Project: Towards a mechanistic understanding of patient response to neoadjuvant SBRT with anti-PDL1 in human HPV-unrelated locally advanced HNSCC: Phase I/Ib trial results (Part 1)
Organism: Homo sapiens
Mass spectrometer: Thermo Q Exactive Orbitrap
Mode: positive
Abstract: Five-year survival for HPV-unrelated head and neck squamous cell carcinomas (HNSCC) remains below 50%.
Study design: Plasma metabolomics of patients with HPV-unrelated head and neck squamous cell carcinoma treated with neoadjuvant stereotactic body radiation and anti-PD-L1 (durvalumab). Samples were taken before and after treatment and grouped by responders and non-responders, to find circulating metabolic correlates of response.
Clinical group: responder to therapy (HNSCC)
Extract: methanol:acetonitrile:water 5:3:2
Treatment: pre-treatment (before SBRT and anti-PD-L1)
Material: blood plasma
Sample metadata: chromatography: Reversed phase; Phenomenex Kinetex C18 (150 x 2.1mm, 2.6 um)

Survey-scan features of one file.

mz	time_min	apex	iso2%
131.070	1.57	3.0e4	-
331.284	1.57	2.4e4	-
163.075	1.57	1.9e4	-
521.900	1.57	3.0e4	-
139.087	1.57	3.0e4	-
143.081	1.57	2.8e4	-
89.072	1.57	2.5e4	-
75.045	1.57	2.4e4	-
392.394	1.57	2.0e4	-
640.798	1.58	1.4e5	-
622.993	1.58	1.4e5	-
375.878	1.58	1.2e5	-
606.327	1.58	5.4e4	-
360.404	1.58	4.9e4	-
237.221	1.58	4.0e4	-
583.818	1.58	3.9e4	-
109.029	1.58	2.9e4	-
284.266	1.58	2.7e4	-
190.993	1.58	2.3e4	-
429.088	1.58	2.2e4	-
675.833	1.58	2.1e4	-
269.107	1.58	1.9e4	-
74.097	1.58	3.0e5	-
541.864	1.58	8.3e4	-
703.825	1.58	4.9e4	-
126.066	1.58	3.3e4	-
198.992	1.58	3.3e4	-
196.126	1.58	3.2e4	-
531.922	1.58	3.1e4	-
71.050	1.58	2.9e4	-
100.510	1.58	2.4e4	-
197.117	1.58	2.2e4	-
150.091	1.58	2.2e4	-
74.061	1.59	2.2e5	-
670.814	1.59	4.1e4	-
731.855	1.59	3.4e4	-
180.102	1.59	2.7e4	-
150.077	1.59	2.6e4	-
109.076	1.59	2.3e4	-
118.065	1.59	2.1e4	-
633.751	1.60	2.7e5	-
539.867	1.60	2.3e5	-
376.962	1.60	3.2e4	-
359.028	1.60	2.9e4	-
120.066	1.60	2.9e4	-
668.175	1.60	2.9e4	-
332.119	1.60	2.3e4	-
188.128	1.60	2.0e4	-
74.097	1.60	2.6e5	-
623.020	1.60	8.0e4	-
640.771	1.60	6.8e4	-
524.838	1.60	3.3e4	-
185.117	1.60	3.2e4	-
677.782	1.60	3.1e4	-
269.247	1.60	2.9e4	-
227.164	1.60	2.8e4	-
363.387	1.60	2.7e4	-
133.101	1.60	2.5e4	-
73.533	1.60	2.4e4	-
626.264	1.60	2.3e4	-
642.235	1.60	2.0e4	-
186.112	1.60	2.0e4	-
70.848	1.60	1.6e4	-
623.407	1.61	5.6e4	-
209.092	1.61	1.9e4	-
625.761	1.61	9.0e4	-
138.091	1.61	3.2e4	-
172.169	1.61	3.0e4	-
506.891	1.61	3.0e4	-
149.071	1.61	2.7e4	-
131.070	1.61	1.8e4	-
111.081	1.62	2.4e4	-
200.092	1.62	1.8e4	-
297.242	1.62	1.8e4	-
632.229	1.62	4.8e4	-
124.059	1.62	3.5e4	-
326.865	1.62	3.2e4	-
179.107	1.62	3.0e4	-
180.065	1.62	2.9e4	-
521.118	1.62	2.8e4	-
184.985	1.62	1.8e4	-
84.045	1.63	2.5e5	-
164.070	1.63	2.2e4	-
187.133	1.63	1.9e4	-
74.097	1.64	3.3e5	-
940.632	1.64	1.0e5	-
631.192	1.64	3.5e4	-
536.163	1.64	2.8e4	-
235.169	1.64	2.7e4	-
109.029	1.64	2.2e4	-
119.086	1.64	1.9e4	-
623.009	1.64	1.4e5	-
120.045	1.64	2.5e4	-
634.251	1.65	7.6e4	-
722.709	1.65	3.4e4	-
197.153	1.65	3.1e4	-
227.982	1.65	2.6e4	-
759.697	1.65	7.5e4	-
155.081	1.65	4.2e4	-
211.169	1.65	3.6e4	-
140.070	1.66	6.0e4	-
376.379	1.66	5.8e4	-
137.065	1.66	4.6e4	-
195.101	1.66	3.7e4	-
170.117	1.66	3.1e4	-
129.091	1.66	2.6e4	-
193.122	1.66	2.5e4	-
147.056	1.66	5.3e4	-
121.101	1.66	2.5e4	-
640.785	1.67	1.3e5	-
357.160	1.67	2.9e4	-
213.148	1.67	2.8e4	-
125.023	1.67	2.4e4	-
107.086	1.67	2.4e4	-
70.041	1.67	1.5e4	-
97.077	1.67	1.4e5	-
653.734	1.67	8.6e4	-
194.117	1.67	7.1e4	-
69.560	1.67	4.0e4	-
111.056	1.68	1.0e5	-
654.732	1.68	6.5e4	-
640.801	1.68	1.3e5	-
622.992	1.68	1.2e5	-
631.381	1.68	4.6e4	-
522.840	1.69	1.3e5	-
319.962	1.69	7.6e4	-
131.053	1.69	7.2e4	-
524.839	1.69	6.0e4	-
363.975	1.69	4.3e4	-
167.081	1.69	2.8e4	-
445.861	1.70	8.9e4	-
243.099	1.70	7.5e4	-
115.705	1.70	2.1e4	-
596.764	1.71	1.1e5	-
342.959	1.71	7.5e4	-
426.843	1.71	6.5e4	-
569.778	1.71	4.6e4	-
272.951	1.71	4.1e4	-
520.139	1.71	3.9e4	-
117.080	1.71	3.0e4	-
554.756	1.71	1.6e5	-
317.951	1.71	8.9e4	-
155.800	1.71	8.2e4	-
615.191	1.71	7.8e4	-
570.786	1.71	7.2e4	-
689.806	1.71	6.7e4	-
614.371	1.71	6.3e4	-
83.486	1.71	5.3e4	-
185.128	1.72	1.2e5	-
192.053	1.72	1.0e5	-
403.853	1.72	9.8e4	-
115.706	1.72	4.0e4	-
401.994	1.72	2.4e5	-
444.857	1.72	7.8e4	-
632.234	1.72	5.8e4	-
144.081	1.73	3.2e5	-
118.065	1.73	3.0e5	-
159.092	1.73	2.9e5	-
101.060	1.73	2.7e5	-
132.081	1.73	2.2e5	-
147.065	1.73	1.6e5	-
687.865	1.73	1.3e5	-
623.021	1.73	1.3e5	-
368.393	1.73	1.2e5	-
504.875	1.73	1.1e5	-
634.251	1.73	8.1e4	-
117.058	1.73	6.6e4	-
95.061	1.73	5.5e4	-
538.148	1.73	5.0e4	-
209.138	1.73	3.2e5	-
152.071	1.73	3.0e5	-
261.144	1.73	2.7e5	-
359.903	1.73	2.7e5	-
375.878	1.73	2.4e5	-
521.901	1.73	1.2e5	-
231.121	1.73	1.1e5	-
641.736	1.73	1.0e5	-
130.065	1.73	9.9e4	-
124.051	1.73	7.1e4	-
759.696	1.73	6.3e4	-
158.154	1.73	5.3e4	-
283.175	1.74	3.6e5	-
633.752	1.74	2.8e5	-
295.129	1.74	2.4e5	-
445.120	1.74	1.8e5	28
223.117	1.74	1.5e5	-
139.982	1.74	9.9e4	-
195.113	1.74	8.9e4	-
940.632	1.74	8.6e4	-
347.378	1.74	6.9e4	-
305.157	1.74	6.9e4	-
254.113	1.74	5.8e4	-
132.066	1.74	5.5e4	-
293.098	1.74	5.3e4	-
268.978	1.74	5.1e4	-
312.426	1.74	4.9e4	-
269.211	1.74	4.8e4	-
628.194	1.74	3.6e5	41
235.071	1.74	2.7e5	-
510.862	1.74	2.2e5	-
304.175	1.74	2.1e5	-
355.070	1.74	2.1e5	-
179.128	1.74	2.0e5	-
327.201	1.74	1.8e5	-
151.039	1.74	1.6e5	-
137.987	1.74	1.6e5	-
388.405	1.74	1.5e5	-
298.222	1.74	1.5e5	-
219.123	1.74	1.4e5	-
582.207	1.74	1.3e5	-
144.102	1.74	1.2e5	-
151.075	1.74	1.1e5	-
314.180	1.74	1.1e5	-
143.107	1.74	1.1e5	-
299.061	1.74	1.1e5	-
171.993	1.74	1.0e5	-
99.081	1.74	1.0e5	-
133.086	1.74	9.6e4	-
186.956	1.74	9.5e4	-
508.188	1.74	9.3e4	-
109.522	1.74	9.2e4	-
146.117	1.74	9.1e4	-
201.110	1.74	8.4e4	-
111.541	1.74	8.2e4	-
225.060	1.74	7.9e4	-
677.783	1.74	7.7e4	-
169.977	1.74	7.6e4	-
537.149	1.74	7.5e4	-
150.128	1.74	7.4e4	-
236.149	1.74	7.3e4	-
174.149	1.74	7.2e4	-
199.180	1.74	7.1e4	-
153.066	1.74	6.8e4	-
158.986	1.74	6.5e4	-
75.101	1.74	6.2e4	-
135.080	1.74	5.9e4	-
610.184	1.74	5.4e4	-
149.071	1.74	5.2e4	-
157.085	1.74	5.1e4	-
140.011	1.74	5.0e4	-
391.284	1.74	4.9e4	-
194.117	1.74	4.9e4	-
287.149	1.74	4.7e4	-
376.379	1.74	4.7e4	-
83.081	1.74	4.5e4	-
120.045	1.74	4.1e4	-
299.258	1.74	3.7e4	-
123.055	1.75	3.6e5	-
199.988	1.75	3.6e5	-
90.526	1.75	3.3e5	-
100.076	1.75	3.2e5	-
124.039	1.75	3.1e5	-
182.985	1.75	3.1e5	-
88.076	1.75	2.8e5	-
151.096	1.75	2.8e5	-
463.129	1.75	2.7e5	-
72.082	1.75	2.6e5	-
143.040	1.75	2.5e5	-
158.003	1.75	2.5e5	-
81.521	1.75	2.3e5	-
389.111	1.75	2.3e5	22
158.961	1.75	2.1e5	-
113.964	1.75	1.9e5	-
270.191	1.75	1.9e5	-
158.117	1.75	1.6e5	-
165.031	1.75	1.6e5	-
480.157	1.75	1.5e5	-
97.992	1.75	1.4e5	-
115.076	1.75	1.3e5	-
135.102	1.75	1.2e5	-
130.008	1.75	1.2e5	-
116.107	1.75	1.1e5	-
145.035	1.75	1.1e5	-
90.092	1.75	1.1e5	-
448.196	1.75	9.8e4	-
69.046	1.75	9.8e4	-
82.538	1.75	9.7e4	-
158.096	1.75	9.5e4	-
478.207	1.75	9.4e4	-
155.107	1.75	9.3e4	-
199.029	1.75	9.1e4	-
242.982	1.75	9.0e4	-
125.071	1.75	8.9e4	-
199.096	1.75	8.8e4	-
232.027	1.75	8.4e4	-
73.533	1.75	8.3e4	-
656.226	1.75	7.9e4	-
125.096	1.75	7.8e4	-
184.985	1.75	7.8e4	-
227.983	1.75	7.8e4	-
703.213	1.75	7.3e4	-
173.078	1.75	7.1e4	-
81.071	1.75	7.0e4	-
271.226	1.75	6.6e4	-
174.112	1.75	6.6e4	-
90.508	1.75	6.5e4	-
280.162	1.75	5.8e4	-
125.082	1.75	5.8e4	-
100.113	1.75	5.6e4	-
117.091	1.75	5.4e4	-
215.016	1.75	5.4e4	-
315.093	1.75	5.2e4	-
442.874	1.75	5.2e4	-
264.180	1.75	4.9e4	-
173.117	1.75	4.9e4	-
185.117	1.75	4.8e4	-
85.068	1.75	4.7e4	-
281.051	1.75	4.6e4	-
173.030	1.75	4.6e4	-
185.081	1.75	4.4e4	-
174.128	1.75	4.4e4	-
122.060	1.75	4.3e4	-
172.133	1.75	4.2e4	-
531.922	1.75	3.5e5	-
123.041	1.75	2.9e5	-
372.101	1.75	2.1e5	-
314.217	1.75	2.1e5	-
98.513	1.75	2.0e5	-
527.891	1.75	1.9e5	-
125.986	1.75	1.6e5	-
102.536	1.75	1.6e5	-
151.035	1.75	1.5e5	-
373.097	1.75	1.4e5	-
164.067	1.75	1.3e5	-
171.034	1.75	1.2e5	-
98.985	1.75	1.2e5	-
159.084	1.75	1.1e5	-
95.044	1.75	1.1e5	-
99.532	1.75	1.0e5	-
223.988	1.75	1.0e5	-
167.107	1.75	9.8e4	-
94.546	1.75	9.6e4	-
127.075	1.75	9.0e4	-
139.988	1.75	9.0e4	-
263.139	1.75	8.8e4	-
110.522	1.75	8.7e4	-
173.081	1.75	8.4e4	-
153.091	1.75	8.4e4	-
111.520	1.75	8.4e4	-
195.993	1.75	8.1e4	-
702.212	1.75	7.7e4	-
156.102	1.75	7.3e4	-
109.023	1.75	7.1e4	-
176.013	1.75	6.7e4	-
240.180	1.75	6.4e4	-
148.018	1.75	6.3e4	-
94.547	1.75	6.1e4	-
141.959	1.75	6.0e4	-
190.993	1.75	5.9e4	-
172.956	1.75	5.6e4	-
137.096	1.75	5.6e4	-
196.017	1.75	5.1e4	-
150.055	1.75	5.1e4	-
178.991	1.75	4.8e4	-
100.051	1.75	4.5e4	-
162.998	1.75	4.1e4	-
141.983	1.75	3.8e4	-
168.077	1.75	3.8e4	-
83.041	1.75	3.8e4	-
182.081	1.75	3.8e4	-
359.960	1.76	3.5e5	-
645.818	1.76	2.9e5	-
476.306	1.76	2.1e5	-
280.154	1.76	1.5e5	-
124.087	1.76	1.2e5	-
161.057	1.76	1.0e5	-
89.060	1.76	1.0e5	-
346.009	1.76	9.6e4	-
213.112	1.76	8.8e4	-
167.998	1.76	8.0e4	-
208.039	1.76	7.7e4	-
217.107	1.76	7.4e4	-
125.060	1.76	6.8e4	-
132.044	1.76	6.8e4	-
200.972	1.76	6.2e4	-
186.131	1.76	5.5e4	-
177.102	1.76	4.9e4	-
228.232	1.76	4.2e4	-
109.065	1.76	3.9e4	-
146.980	1.76	3.7e4	-
160.133	1.77	2.0e5	-
628.792	1.77	1.2e5	-
204.087	1.77	5.0e4	-
112.076	1.77	6.7e4	-
267.180	1.78	3.6e5	-
340.259	1.78	3.5e5	-
829.820	1.78	3.3e5	-
197.128	1.78	3.2e5	-
663.957	1.78	2.6e5	-
737.952	1.78	2.2e5	-
287.100	1.78	1.9e5	-
664.258	1.78	1.8e5	-
284.206	1.78	1.1e5	-
664.158	1.78	3.6e5	-
84.045	1.78	3.4e5	-
241.203	1.78	3.2e5	-
829.695	1.78	2.8e5	-
141.091	1.78	2.4e5	-
830.071	1.78	2.2e5	-
328.233	1.78	2.0e5	-
